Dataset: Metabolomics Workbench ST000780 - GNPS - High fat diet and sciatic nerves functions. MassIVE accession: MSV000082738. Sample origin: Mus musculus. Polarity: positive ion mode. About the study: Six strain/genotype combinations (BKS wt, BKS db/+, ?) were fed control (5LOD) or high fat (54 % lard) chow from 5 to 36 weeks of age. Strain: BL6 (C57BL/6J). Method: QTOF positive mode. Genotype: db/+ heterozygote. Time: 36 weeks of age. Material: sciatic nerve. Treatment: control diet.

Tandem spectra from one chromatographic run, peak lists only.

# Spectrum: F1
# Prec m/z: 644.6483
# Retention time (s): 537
# Mass	relative abundance
341.3049	15
342.3084	26
343.3113	19
607.5654	9
608.5672	10
609.5673	100
611.1877	4
627.5804	4
$$$$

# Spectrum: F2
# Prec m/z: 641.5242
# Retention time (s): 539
# Mass	relative abundance
195.0376	7
267.2678	3
268.2999	7
341.3048	18
371.0471	3
389.0633	5
590.6156	4
606.5518	30
607.5590	100
608.5579	12
$$$$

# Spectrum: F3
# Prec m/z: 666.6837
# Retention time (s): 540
# Mass	relative abundance
59.0635	15
267.2682	5
285.2709	5
341.3033	25
551.4934	10
607.5602	51
630.6191	3
648.6295	5
648.6666	4
666.6824	100
$$$$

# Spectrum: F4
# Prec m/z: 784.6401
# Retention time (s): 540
# Mass	relative abundance
264.2691	6
323.2274	8
324.2305	5
463.3769	7
604.6022	9
664.5230	26
723.5406	6
724.5468	100
766.6547	21
784.6391	57
$$$$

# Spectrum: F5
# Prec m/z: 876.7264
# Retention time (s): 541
# Mass	relative abundance
547.4706	10
575.5013	16
577.4449	7
605.4763	22
689.6362	11
690.6449	12
691.6455	66
818.6667	9
841.7233	20
876.7242	100
$$$$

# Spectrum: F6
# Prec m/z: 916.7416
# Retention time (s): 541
# Mass	relative abundance
184.0738	8
858.6903	100
881.7471	2
916.7351	24
$$$$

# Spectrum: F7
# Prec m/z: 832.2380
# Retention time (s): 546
# Mass	relative abundance
184.0730	13
281.0498	2
355.0692	6
647.5943	2
689.6404	9
690.6441	100
691.6467	77
832.2378	30
$$$$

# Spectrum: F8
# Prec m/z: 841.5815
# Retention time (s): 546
# Mass	relative abundance
184.0732	69
217.0182	49
550.4852	16
551.4947	18
552.4930	12
647.5554	84
782.6188	13
823.7097	14
837.6809	12
841.5885	100
$$$$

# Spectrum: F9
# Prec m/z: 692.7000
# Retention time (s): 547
# Mass	relative abundance
59.0626	17
155.0164	1
184.0762	1
239.2360	1
577.5187	51
634.6736	1
657.5464	2
675.4964	4
690.5099	1
692.7022	100
$$$$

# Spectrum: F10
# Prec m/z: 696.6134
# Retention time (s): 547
# Mass	relative abundance
397.3287	36
409.3284	5
423.3469	48
563.5024	3
577.5150	52
581.5393	4
591.5309	7
661.5978	2
678.6718	2
696.6114	100
$$$$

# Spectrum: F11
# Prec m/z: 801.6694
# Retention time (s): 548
# Mass	relative abundance
59.0632	3
184.0734	20
264.2690	1
265.2718	1
603.5915	3
621.5979	4
639.6044	1
660.6041	1
783.6507	12
801.6766	100
$$$$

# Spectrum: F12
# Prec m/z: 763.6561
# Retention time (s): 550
# Mass	relative abundance
59.0627	12
184.0722	40
185.0766	12
310.3103	28
339.2903	27
646.6409	5
648.6141	5
728.5522	4
746.5665	31
763.6522	100
$$$$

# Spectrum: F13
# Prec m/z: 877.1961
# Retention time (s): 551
# Mass	relative abundance
184.0736	51
185.0777	11
186.0774	7
691.6480	13
821.5940	11
858.6953	53
859.6977	49
872.7043	100
873.7109	56
877.1938	40
$$$$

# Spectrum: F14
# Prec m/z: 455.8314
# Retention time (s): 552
# Mass	relative abundance
125.0015	4
163.0150	3
321.2104	100
322.2169	2
339.2208	9
407.3186	18
408.3207	2
425.3301	3
445.2772	4
455.8345	28
$$$$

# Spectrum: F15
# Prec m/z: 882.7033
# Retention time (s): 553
# Mass	relative abundance
184.0735	20
699.6175	4
741.6749	6
823.5920	3
868.6592	3
870.6893	23
872.7065	63
873.7098	100
874.7144	83
875.7194	30
$$$$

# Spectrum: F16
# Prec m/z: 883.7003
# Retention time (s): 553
# Mass	relative abundance
184.0736	12
689.6418	2
711.6234	8
835.6159	13
872.7078	100
873.7104	7
883.6996	18
$$$$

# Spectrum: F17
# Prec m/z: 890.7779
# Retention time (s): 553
# Mass	relative abundance
573.4861	49
575.5016	48
577.5195	5
599.5027	14
601.5167	61
837.7307	7
855.7405	100
872.7148	4
873.7473	19
890.7740	76
$$$$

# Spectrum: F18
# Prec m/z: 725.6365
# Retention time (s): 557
# Mass	relative abundance
59.0632	15
454.3983	1
522.4609	1
605.5476	1
627.5291	3
666.4802	1
690.6375	3
708.6516	2
723.3041	1
725.6365	100
$$$$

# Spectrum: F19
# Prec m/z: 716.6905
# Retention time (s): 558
# Mass	relative abundance
59.0631	37
578.5074	1
716.6881	100
$$$$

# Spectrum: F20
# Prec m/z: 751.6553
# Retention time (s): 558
# Mass	relative abundance
59.0629	17
323.2269	2
351.2553	5
362.2755	1
407.2828	1
578.5276	1
691.5501	12
708.5039	1
749.2421	2
751.6494	100
$$$$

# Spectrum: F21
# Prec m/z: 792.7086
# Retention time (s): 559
# Mass	relative abundance
100.1129	12
184.0733	3
504.3454	3
505.3534	3
606.5493	4
607.5541	26
651.5271	5
696.5886	3
734.5629	7
792.6999	100
$$$$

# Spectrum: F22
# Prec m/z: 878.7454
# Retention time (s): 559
# Mass	relative abundance
549.4844	12
575.5021	6
577.5178	12
579.4615	5
587.4995	10
589.5170	5
605.4722	17
607.4882	9
843.7415	14
878.7332	100
$$$$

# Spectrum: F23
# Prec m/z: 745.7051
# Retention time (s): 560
# Mass	relative abundance
70.0677	2
88.0775	29
184.0752	5
601.5195	2
603.5187	9
604.5182	4
604.5366	18
630.5503	8
741.6020	8
745.7054	100
$$$$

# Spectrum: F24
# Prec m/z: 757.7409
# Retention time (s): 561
# Mass	relative abundance
83.0871	2
100.1131	36
184.0712	1
337.2427	4
338.2488	3
559.5688	1
675.5823	19
697.5801	12
739.6281	3
757.7406	100
$$$$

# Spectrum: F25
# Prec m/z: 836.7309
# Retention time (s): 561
# Mass	relative abundance
537.4510	7
549.4897	20
563.4661	35
565.4807	15
577.5196	13
591.4963	5
653.5971	4
777.5978	10
819.7048	6
836.7231	100
$$$$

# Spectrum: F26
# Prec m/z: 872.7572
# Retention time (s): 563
# Mass	relative abundance
86.0980	3
125.0007	8
184.0737	100
184.8513	3
184.9640	6
185.1694	3
608.4631	9
687.6256	5
689.6368	4
869.9076	31
$$$$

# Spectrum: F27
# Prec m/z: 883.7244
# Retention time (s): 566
# Mass	relative abundance
184.0736	12
689.6424	3
711.6234	7
835.6163	13
872.7072	100
873.7084	10
$$$$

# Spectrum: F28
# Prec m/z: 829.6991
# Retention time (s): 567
# Mass	relative abundance
59.0634	10
184.0744	4
264.2699	1
619.6153	1
631.6208	4
649.6274	4
688.6274	1
811.6791	11
812.6849	1
829.7006	100
$$$$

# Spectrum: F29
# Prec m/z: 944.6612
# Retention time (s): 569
# Mass	relative abundance
184.0736	6
341.3053	10
359.3157	22
483.3858	13
553.2992	11
569.3301	58
886.7194	100
909.6282	5
927.6352	7
944.6738	36
$$$$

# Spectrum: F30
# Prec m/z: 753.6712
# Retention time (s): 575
# Mass	relative abundance
59.0622	9
482.4326	3
493.4098	2
550.4940	4
590.5430	3
694.4984	4
710.5242	7
743.6088	4
744.9680	3
753.6656	100
$$$$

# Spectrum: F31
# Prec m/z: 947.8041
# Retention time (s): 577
# Mass	relative abundance
59.0630	2
100.1128	1
703.6540	1
753.6503	2
860.7032	1
889.7252	5
911.6712	1
912.7978	4
930.8102	3
947.8091	100
$$$$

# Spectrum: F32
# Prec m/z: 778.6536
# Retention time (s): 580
# Mass	relative abundance
221.0476	11
473.3280	15
479.4085	23
507.4408	100
519.4410	26
533.4540	16
535.4719	27
547.4713	36
575.5005	29
743.6188	51
$$$$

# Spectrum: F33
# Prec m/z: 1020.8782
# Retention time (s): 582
# Mass	relative abundance
264.2689	8
427.3058	2
558.5570	5
576.5676	14
594.5752	2
602.5816	4
604.5981	3
1002.8646	100
1020.8727	83
$$$$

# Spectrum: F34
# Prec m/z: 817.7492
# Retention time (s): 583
# Mass	relative abundance
519.4409	43
520.4440	71
522.4598	31
545.4562	55
546.4597	100
548.4752	21
572.4749	31
573.4876	38
574.4902	80
800.6844	46
$$$$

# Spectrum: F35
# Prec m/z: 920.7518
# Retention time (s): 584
# Mass	relative abundance
575.4998	16
601.5155	5
603.5334	45
605.5435	4
735.6354	4
764.6358	4
775.6671	6
885.7823	16
903.7983	7
920.7507	100
$$$$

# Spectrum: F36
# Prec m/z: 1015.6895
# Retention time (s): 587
# Mass	relative abundance
217.0190	2
429.3224	4
430.3227	3
821.6597	100
872.7040	3
1015.6919	25
$$$$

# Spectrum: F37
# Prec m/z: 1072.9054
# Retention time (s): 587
# Mass	relative abundance
264.2668	3
427.3062	1
610.5887	2
624.6292	4
628.5995	11
630.6196	4
646.6085	3
1046.8953	2
1054.8950	57
1072.9021	100
$$$$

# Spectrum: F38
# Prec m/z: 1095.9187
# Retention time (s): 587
# Mass	relative abundance
184.0726	6
195.0361	4
394.4025	5
587.5403	2
900.7390	12
901.7405	100
1060.8995	6
1078.9091	13
$$$$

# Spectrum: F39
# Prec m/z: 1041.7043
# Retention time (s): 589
# Mass	relative abundance
401.2870	4
429.3177	7
430.3219	4
622.6086	5
623.6119	10
640.6179	14
641.6265	25
847.6739	100
1023.8830	22
1041.7108	25
$$$$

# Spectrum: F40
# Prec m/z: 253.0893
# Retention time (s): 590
# Mass	relative abundance
59.0635	45
88.9377	3
114.9525	3
116.9685	81
134.9787	6
152.9886	3
195.0369	100
253.0905	10
$$$$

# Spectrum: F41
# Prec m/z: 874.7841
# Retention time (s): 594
# Mass	relative abundance
100.1131	33
184.0740	90
185.0763	17
186.0777	5
689.6419	100
871.8962	4
$$$$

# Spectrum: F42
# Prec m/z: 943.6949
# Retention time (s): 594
# Mass	relative abundance
116.9687	7
195.0363	100
547.4759	8
597.4792	5
622.4935	6
844.6744	6
861.6843	5
883.6872	11
926.7467	5
943.6918	63
$$$$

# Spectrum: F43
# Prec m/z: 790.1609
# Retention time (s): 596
# Mass	relative abundance
184.0731	37
185.0733	10
371.0461	4
519.4469	8
547.4652	2
605.5461	100
$$$$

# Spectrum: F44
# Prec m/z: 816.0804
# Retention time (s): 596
# Mass	relative abundance
125.0006	3
184.0730	100
185.0779	3
543.4352	7
545.4543	5
549.4879	11
622.0376	4
798.0707	6
$$$$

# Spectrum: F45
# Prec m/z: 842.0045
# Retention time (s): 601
# Mass	relative abundance
184.0743	60
507.4446	41
521.4601	24
533.4531	34
535.4712	100
547.4693	53
549.4893	40
561.4873	47
575.5021	48
823.7675	25
$$$$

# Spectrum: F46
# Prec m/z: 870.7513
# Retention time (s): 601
# Mass	relative abundance
263.2370	11
571.4680	45
573.4821	100
575.4970	42
597.4847	11
599.4974	88
601.5107	12
835.7122	17
853.7186	82
870.7444	59
$$$$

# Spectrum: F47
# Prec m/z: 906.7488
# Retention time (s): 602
# Mass	relative abundance
561.4842	25
571.4683	15
573.4802	25
575.4981	18
599.4971	23
601.5125	5
635.5040	5
824.6796	9
853.7221	14
906.7473	100
$$$$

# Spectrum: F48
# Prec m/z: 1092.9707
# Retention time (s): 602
# Mass	relative abundance
264.2689	4
427.3037	4
618.6160	2
630.6158	16
632.6324	3
648.6266	19
666.6340	3
793.6686	3
1074.9186	100
$$$$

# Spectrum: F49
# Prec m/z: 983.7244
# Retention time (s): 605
# Mass	relative abundance
184.0731	4
195.0356	44
788.6128	3
789.6155	40
825.6904	9
901.7188	95
983.7180	100
$$$$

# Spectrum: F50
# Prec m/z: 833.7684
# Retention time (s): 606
# Mass	relative abundance
534.4584	22
535.4705	25
536.4753	43
547.4713	23
548.4755	41
560.4758	24
561.4865	48
562.4908	100
574.4896	43
576.5049	26
$$$$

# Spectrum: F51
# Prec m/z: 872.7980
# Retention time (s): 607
# Mass	relative abundance
184.0743	89
573.4841	55
574.4906	51
575.4975	100
576.5052	36
577.5082	41
599.4982	50
600.5059	39
601.5111	66
855.7350	93
$$$$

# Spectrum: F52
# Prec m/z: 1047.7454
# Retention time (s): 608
# Mass	relative abundance
116.9701	4
195.0362	98
820.7495	2
825.6892	2
852.7276	4
853.7021	16
1047.7474	100
$$$$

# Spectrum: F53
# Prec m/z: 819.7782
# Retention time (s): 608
# Mass	relative abundance
521.4504	26
522.4603	14
545.4553	18
546.4579	35
547.4686	100
548.4723	54
549.4859	89
551.5025	18
552.5086	43
575.5009	30
$$$$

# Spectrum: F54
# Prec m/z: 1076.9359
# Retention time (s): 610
# Mass	relative abundance
264.2685	6
614.6210	8
630.6134	2
632.6309	16
650.6411	2
1058.9229	100
1076.9336	34
$$$$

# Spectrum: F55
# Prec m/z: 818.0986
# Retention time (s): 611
# Mass	relative abundance
184.0723	100
185.0751	16
186.0753	13
519.4205	5
545.4633	8
547.4783	33
551.5220	8
573.4832	6
633.5880	22
760.5774	9
$$$$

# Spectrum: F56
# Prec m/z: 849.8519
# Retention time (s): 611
# Mass	relative abundance
548.4733	28
549.4777	51
550.4833	53
551.4925	37
552.4950	28
574.4895	20
575.4949	50
576.5015	82
577.5073	100
578.5104	87
$$$$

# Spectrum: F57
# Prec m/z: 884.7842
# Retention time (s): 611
# Mass	relative abundance
585.4859	35
587.5023	100
589.5156	37
597.4881	9
599.5024	76
601.5162	13
613.5156	11
849.7347	7
851.7065	9
867.7389	51
$$$$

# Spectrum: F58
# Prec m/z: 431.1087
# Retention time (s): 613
# Mass	relative abundance
116.9680	18
134.9801	4
195.0361	73
237.0833	100
431.1103	5
$$$$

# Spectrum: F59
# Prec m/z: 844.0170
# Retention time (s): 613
# Mass	relative abundance
184.0741	100
185.0777	6
548.4847	4
571.4739	11
573.4778	13
575.5107	6
576.5145	4
577.5173	9
659.6116	11
826.8099	6
$$$$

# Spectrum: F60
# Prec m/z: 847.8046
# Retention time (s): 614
# Mass	relative abundance
547.4680	50
548.4708	67
549.4825	56
550.4853	72
573.4826	61
574.4852	86
575.4966	81
576.4998	100
602.5187	36
830.7246	39
$$$$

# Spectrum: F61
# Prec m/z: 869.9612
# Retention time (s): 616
# Mass	relative abundance
184.0713	70
535.4782	86
537.5014	54
549.4800	100
550.4749	53
551.5045	56
563.5146	50
575.5143	43
852.7245	35
868.3492	35
$$$$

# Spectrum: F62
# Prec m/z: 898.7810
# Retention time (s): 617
# Mass	relative abundance
263.2380	12
339.2899	9
575.5021	11
599.4979	94
601.5132	100
603.5280	37
627.5315	15
863.7444	17
881.7509	96
898.7756	67
$$$$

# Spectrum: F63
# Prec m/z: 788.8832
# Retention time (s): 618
# Mass	relative abundance
184.0737	19
185.0780	1
603.5225	1
788.8886	100
$$$$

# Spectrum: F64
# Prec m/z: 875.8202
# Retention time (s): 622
# Mass	relative abundance
265.2527	4
575.5003	72
576.5031	100
577.5155	5
578.5181	9
601.5172	5
602.5204	11
603.5318	44
604.5348	77
858.7570	14
$$$$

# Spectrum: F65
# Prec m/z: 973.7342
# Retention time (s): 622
# Mass	relative abundance
116.9679	5
143.1163	3
195.0366	100
575.5103	8
827.7147	3
891.7358	6
913.7128	8
913.7365	13
956.7710	9
973.7358	90
$$$$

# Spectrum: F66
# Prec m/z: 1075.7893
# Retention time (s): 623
# Mass	relative abundance
116.9708	5
195.0366	100
822.7517	3
823.7533	3
848.7777	3
853.7240	5
880.7524	10
881.7445	49
1057.9167	5
1075.7805	97
$$$$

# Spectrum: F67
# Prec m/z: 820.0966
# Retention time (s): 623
# Mass	relative abundance
184.0729	29
185.0743	12
237.2220	15
521.4601	57
547.4709	98
548.4899	18
549.4739	100
549.4957	63
575.5040	72
577.5035	12
$$$$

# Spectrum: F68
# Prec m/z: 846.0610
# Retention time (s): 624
# Mass	relative abundance
184.0733	100
185.0798	22
547.4629	13
549.4804	15
573.4792	28
574.4852	32
575.5100	31
661.6028	17
787.6495	18
827.6901	83
$$$$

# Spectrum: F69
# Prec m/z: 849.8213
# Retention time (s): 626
# Mass	relative abundance
549.4838	58
550.4868	75
551.5000	31
552.5035	44
575.4985	74
576.5019	100
577.5142	57
578.5168	75
604.5360	21
832.7435	14
$$$$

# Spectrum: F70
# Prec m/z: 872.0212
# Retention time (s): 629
# Mass	relative abundance
184.0723	100
185.0738	9
573.4881	11
574.4780	10
575.5076	7
576.5068	11
600.5131	12
687.6151	7
813.6663	7
854.7186	13
$$$$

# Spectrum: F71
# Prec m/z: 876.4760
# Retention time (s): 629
# Mass	relative abundance
575.5010	46
576.5038	100
577.5082	83
578.5191	57
579.5225	42
601.5167	22
602.5197	65
603.5247	62
604.5355	39
605.5387	34
$$$$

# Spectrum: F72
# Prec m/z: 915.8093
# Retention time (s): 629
# Mass	relative abundance
59.0635	20
609.8625	1
610.8687	15
611.8754	36
612.8821	28
613.8879	12
614.8920	1
879.7368	1
912.8564	1
915.8046	100
$$$$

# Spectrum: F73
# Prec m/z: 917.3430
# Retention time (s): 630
# Mass	relative abundance
611.8768	13
612.8809	100
613.8883	69
614.8917	8
917.3368	90
$$$$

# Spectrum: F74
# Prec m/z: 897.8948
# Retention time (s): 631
# Mass	relative abundance
549.4857	49
563.4990	100
565.5185	33
575.4996	63
577.5157	78
589.5158	90
591.5302	64
598.5857	13
603.5358	64
617.5513	16
$$$$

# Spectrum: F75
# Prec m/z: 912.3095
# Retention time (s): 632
# Mass	relative abundance
591.5325	3
607.8494	24
608.8571	28
609.8663	25
610.8705	18
611.8769	10
612.8853	8
613.8869	3
905.7523	9
912.3121	100
$$$$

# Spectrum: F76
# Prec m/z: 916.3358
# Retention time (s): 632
# Mass	relative abundance
59.0636	2
610.8694	8
611.8766	68
612.8833	59
613.8890	25
614.8911	3
916.3353	100
$$$$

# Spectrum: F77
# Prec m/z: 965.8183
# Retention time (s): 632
# Mass	relative abundance
59.0630	4
551.5014	5
601.5150	2
666.5462	2
667.5693	3
880.7401	9
905.7086	21
905.7609	5
948.7947	4
965.8250	100
$$$$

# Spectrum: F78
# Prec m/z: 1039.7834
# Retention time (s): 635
# Mass	relative abundance
116.9679	5
184.0738	6
195.0372	81
845.6353	5
845.6793	51
851.7921	6
855.7504	4
877.8105	5
881.7553	100
986.7590	9
$$$$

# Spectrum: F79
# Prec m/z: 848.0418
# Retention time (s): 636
# Mass	relative abundance
184.0749	14
547.4705	21
548.4730	42
549.4911	25
550.4791	19
573.4853	23
574.4812	26
575.5054	57
576.5027	100
829.7436	12
$$$$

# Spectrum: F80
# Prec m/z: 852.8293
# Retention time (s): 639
# Mass	relative abundance
550.4888	4
551.4996	20
552.5052	48
553.5081	48
577.5170	31
578.5195	93
579.5225	100
580.5347	3
581.5399	4
835.7602	2
$$$$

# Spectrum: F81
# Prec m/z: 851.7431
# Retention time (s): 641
# Mass	relative abundance
549.4860	4
550.4892	7
551.5015	41
552.5043	62
577.5164	71
578.5191	100
579.5312	3
580.5333	6
834.7592	3
849.0474	3
$$$$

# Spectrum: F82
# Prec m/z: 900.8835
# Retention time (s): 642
# Mass	relative abundance
184.0732	21
577.5176	7
579.5298	7
599.4977	4
601.5168	100
603.5314	47
627.5310	6
883.7692	13
$$$$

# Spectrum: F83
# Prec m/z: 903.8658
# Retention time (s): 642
# Mass	relative abundance
576.5035	12
601.5163	18
602.5193	30
603.5280	87
604.5316	100
605.5529	23
606.1456	9
606.5455	27
630.5510	13
886.7870	33
$$$$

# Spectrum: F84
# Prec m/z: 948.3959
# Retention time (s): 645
# Mass	relative abundance
601.5191	9
603.5351	12
611.8756	13
612.8863	14
629.5460	11
631.5612	10
643.9321	29
644.9376	24
645.9474	10
948.3925	100
$$$$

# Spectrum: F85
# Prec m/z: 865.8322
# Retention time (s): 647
# Mass	relative abundance
551.5004	13
552.5049	21
564.5061	10
565.5173	26
566.5197	46
577.5166	29
578.5203	57
591.5327	50
592.5352	100
594.5505	8
$$$$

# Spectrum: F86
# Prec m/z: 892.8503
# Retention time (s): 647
# Mass	relative abundance
577.5124	28
578.5219	43
579.5247	42
591.5314	35
592.5367	89
593.5405	100
604.5369	33
605.5406	38
618.5522	44
619.5550	59
$$$$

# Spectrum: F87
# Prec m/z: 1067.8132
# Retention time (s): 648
# Mass	relative abundance
116.9679	6
184.0734	5
195.0360	84
872.6956	7
872.7230	4
873.7067	91
909.7592	2
909.7883	6
1067.8143	100
$$$$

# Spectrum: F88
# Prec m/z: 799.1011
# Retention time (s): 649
# Mass	relative abundance
217.0178	61
393.0379	4
411.0461	100
587.0570	4
605.0714	31
799.1014	15
$$$$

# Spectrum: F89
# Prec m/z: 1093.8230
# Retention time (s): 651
# Mass	relative abundance
195.0359	52
857.7637	5
899.7320	15
909.7838	8
935.7988	33
998.7796	17
1028.8240	18
1028.8618	11
1058.8755	11
1093.8090	100
$$$$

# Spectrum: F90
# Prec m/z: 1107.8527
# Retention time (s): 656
# Mass	relative abundance
116.9683	3
195.0362	57
259.0648	11
867.8054	1
871.7654	44
1107.8425	100
$$$$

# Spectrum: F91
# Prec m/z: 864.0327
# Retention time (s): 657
# Mass	relative abundance
563.5358	49
564.5406	100
577.5158	7
578.5172	17
589.5536	25
590.5540	68
592.5718	10
604.5357	13
605.5415	8
846.7916	21
$$$$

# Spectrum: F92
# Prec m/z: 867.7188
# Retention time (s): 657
# Mass	relative abundance
253.2534	5
578.6808	5
579.5292	82
580.5327	100
581.5369	4
581.9086	4
582.1141	9
582.3007	6
582.4818	5
865.0320	5
$$$$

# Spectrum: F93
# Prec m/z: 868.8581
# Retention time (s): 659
# Mass	relative abundance
253.2523	2
579.5322	46
580.5344	99
581.5367	100
866.0223	3
$$$$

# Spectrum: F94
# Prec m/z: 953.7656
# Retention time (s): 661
# Mass	relative abundance
601.5122	2
619.5615	2
871.7623	100
953.7686	65
$$$$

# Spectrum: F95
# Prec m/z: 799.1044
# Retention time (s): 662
# Mass	relative abundance
217.0178	57
393.0353	3
411.0456	100
587.0610	4
605.0720	33
799.0984	19
$$$$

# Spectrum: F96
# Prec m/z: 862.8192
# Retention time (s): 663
# Mass	relative abundance
563.5366	99
565.5518	24
575.5011	8
577.5182	11
589.5516	47
591.5664	28
603.5312	10
617.5845	4
845.7889	16
862.8141	100
$$$$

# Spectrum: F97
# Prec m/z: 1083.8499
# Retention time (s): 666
# Mass	relative abundance
116.9689	4
195.0363	78
889.7592	2
937.7997	2
939.8109	2
1083.8411	100
$$$$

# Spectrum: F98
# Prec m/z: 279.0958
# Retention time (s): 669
# Mass	relative abundance
98.9764	64
149.0235	57
158.0131	4
158.9972	46
159.0329	35
173.0511	4
201.0463	53
219.0555	13
219.0908	5
279.0939	100
$$$$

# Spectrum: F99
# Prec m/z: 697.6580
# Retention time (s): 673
# Mass	relative abundance
59.0628	65
100.1107	2
577.4805	4
577.5123	17
582.5245	14
599.4936	28
697.6626	100
$$$$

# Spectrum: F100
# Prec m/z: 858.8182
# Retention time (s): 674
# Mass	relative abundance
184.0742	11
369.3539	3
370.3531	4
559.5414	31
561.5582	65
587.5775	12
738.5800	6
798.6037	5
841.7973	9
858.8228	100
$$$$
